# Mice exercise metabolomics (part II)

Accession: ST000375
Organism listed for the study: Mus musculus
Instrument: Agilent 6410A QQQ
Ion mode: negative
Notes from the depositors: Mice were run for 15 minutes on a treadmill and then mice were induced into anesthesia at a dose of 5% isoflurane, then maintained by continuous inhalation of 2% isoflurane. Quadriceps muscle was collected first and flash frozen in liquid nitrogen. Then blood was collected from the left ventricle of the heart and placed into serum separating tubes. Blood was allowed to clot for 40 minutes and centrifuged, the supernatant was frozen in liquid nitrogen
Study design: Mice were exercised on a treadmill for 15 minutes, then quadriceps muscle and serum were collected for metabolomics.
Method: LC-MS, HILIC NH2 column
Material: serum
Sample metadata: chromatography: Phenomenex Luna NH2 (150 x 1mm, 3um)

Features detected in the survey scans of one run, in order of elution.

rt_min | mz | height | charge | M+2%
31.61 | 136.939 | 1.2e3 | - | -
31.61 | 1040.032 | 8.0e2 | - | -
31.63 | 143.111 | 2.0e3 | - | -
31.63 | 292.895 | 9.6e2 | - | -
31.65 | 211.065 | 6.8e2 | - | -
31.66 | 134.899 | 1.7e3 | - | -
31.66 | 136.893 | 8.9e2 | - | -
31.68 | 241.222 | 8.8e2 | - | -
31.68 | 494.973 | 7.6e2 | - | -
31.68 | 330.977 | 7.1e2 | - | -
31.68 | 435.088 | 7.1e2 | - | -
31.70 | 196.907 | 1.0e3 | - | -
31.70 | 173.961 | 8.7e2 | - | -
31.71 | 209.936 | 1.4e3 | - | -
31.71 | 271.087 | 8.5e2 | - | -
31.71 | 234.003 | 7.9e2 | - | -
31.71 | 289.911 | 7.3e2 | - | -
31.73 | 356.996 | 8.9e2 | - | -
31.73 | 276.936 | 8.2e2 | - | -
31.73 | 195.036 | 7.7e2 | - | -
31.73 | 293.180 | 7.0e2 | - | -
31.75 | 313.911 | 7.1e2 | - | -
31.76 | 233.926 | 2.0e3 | - | -
31.76 | 234.927 | 1.6e3 | - | -
31.76 | 329.093 | 1.1e3 | - | -
31.76 | 198.958 | 7.1e2 | - | -
31.78 | 230.990 | 1.2e3 | - | -
31.80 | 287.914 | 1.3e3 | - | -
31.80 | 326.029 | 8.3e2 | - | -
31.81 | 256.239 | 1.7e3 | - | -
31.83 | 330.924 | 1.7e3 | - | -
31.83 | 265.151 | 1.4e3 | - | -
31.83 | 330.976 | 1.0e3 | - | -
31.83 | 180.995 | 9.8e2 | - | -
31.85 | 276.938 | 6.8e2 | - | -
31.88 | 272.886 | 1.8e3 | - | -
31.88 | 314.905 | 1.2e3 | - | -
31.88 | 121.032 | 1.0e3 | - | -
31.90 | 136.938 | 1.2e3 | - | -
31.90 | 327.024 | 9.5e2 | - | -
